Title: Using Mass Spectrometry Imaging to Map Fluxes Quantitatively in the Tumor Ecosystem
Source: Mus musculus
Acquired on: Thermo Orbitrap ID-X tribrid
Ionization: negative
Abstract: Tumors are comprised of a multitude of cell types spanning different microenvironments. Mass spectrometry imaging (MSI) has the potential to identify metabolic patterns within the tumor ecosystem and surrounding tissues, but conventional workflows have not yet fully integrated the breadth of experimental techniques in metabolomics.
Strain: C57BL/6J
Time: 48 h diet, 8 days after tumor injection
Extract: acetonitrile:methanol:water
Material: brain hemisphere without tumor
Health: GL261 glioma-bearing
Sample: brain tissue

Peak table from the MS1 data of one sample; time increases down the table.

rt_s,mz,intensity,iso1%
349,198.954,6.2e3,-
349,310.902,5.8e3,-
349,174.954,5.4e3,-
349,78.967,4.8e3,-
349,414.876,4.7e3,29
349,80.975,3.5e3,-
349,157.014,3.3e3,-
349,335.902,2.6e3,-
349,199.025,2.4e3,-
349,275.935,2.3e3,-
349,188.056,2.2e3,-
349,122.967,2.2e3,-
349,116.959,1.9e3,-
349,94.984,1.7e3,-
351,235.954,2.8e4,-
351,232.925,2.0e4,-
351,101.024,1.7e4,-
351,128.035,1.2e4,-
351,272.883,1.2e4,-
351,99.926,1.2e4,-
351,173.957,1.1e4,-
351,79.957,9.9e3,-
351,195.906,6.6e3,16
351,156.944,6.2e3,-
351,117.929,6.1e3,-
351,383.114,5.3e3,-
351,313.931,4.9e3,-
351,197.040,4.9e3,-
351,98.025,4.9e3,-
351,115.040,4.7e3,-
351,103.042,4.3e3,-
351,93.019,4.0e3,-
351,236.953,3.6e3,-
351,364.985,3.4e3,-
351,131.035,3.2e3,-
351,146.046,3.0e3,-
351,233.924,3.0e3,-
351,273.883,3.0e3,-
351,234.923,2.9e3,-
351,247.104,2.9e3,-
351,388.131,2.8e3,-
351,306.077,2.5e3,-
351,210.034,2.0e3,-
351,154.062,1.8e3,-
351,332.996,1.8e3,-
351,310.100,1.6e3,-
351,290.894,1.6e3,-
353,129.019,3.5e4,-
353,78.958,1.6e4,-
353,201.071,9.3e3,-
353,194.903,5.7e3,-
353,116.927,5.0e3,-
353,382.996,3.6e3,-
353,135.030,3.5e3,-
353,350.860,3.1e3,-
353,87.004,3.0e3,-
353,192.911,2.9e3,-
353,114.934,2.6e3,-
353,231.099,2.5e3,-
353,118.927,1.8e3,-
353,97.041,1.6e3,-
355,271.004,2.7e4,-
355,297.973,2.5e4,-
355,266.940,8.3e3,-
355,188.963,4.6e3,-
355,335.095,3.5e3,-
355,217.035,1.9e3,-
355,299.969,1.7e3,-
357,81.953,1.7e4,-
357,124.003,1.0e4,-
357,164.000,6.3e3,-
357,196.895,4.9e3,-
357,74.025,3.8e3,-
358,106.981,1.1e4,-
358,80.965,8.2e3,-
358,124.012,5.9e3,-
358,210.911,4.7e3,-
358,521.036,2.4e3,-
358,736.063,2.0e3,-
358,463.065,2.0e3,-
358,282.945,1.6e3,-
360,110.984,2.9e4,5
360,118.050,6.8e3,-
360,92.022,5.0e3,-
360,204.079,4.5e3,-
360,123.973,3.1e3,-
360,124.019,3.0e3,-
360,445.980,2.1e3,-
362,125.004,1.5e4,-
362,749.085,9.8e3,-
362,236.000,8.7e3,-
362,596.081,8.7e3,57
362,134.047,8.6e3,-
362,601.104,6.3e3,50
362,874.101,5.4e3,-
362,458.047,4.7e3,-
362,693.123,4.5e3,-
362,124.016,4.5e3,-
362,846.110,4.1e3,-
362,149.987,3.6e3,-
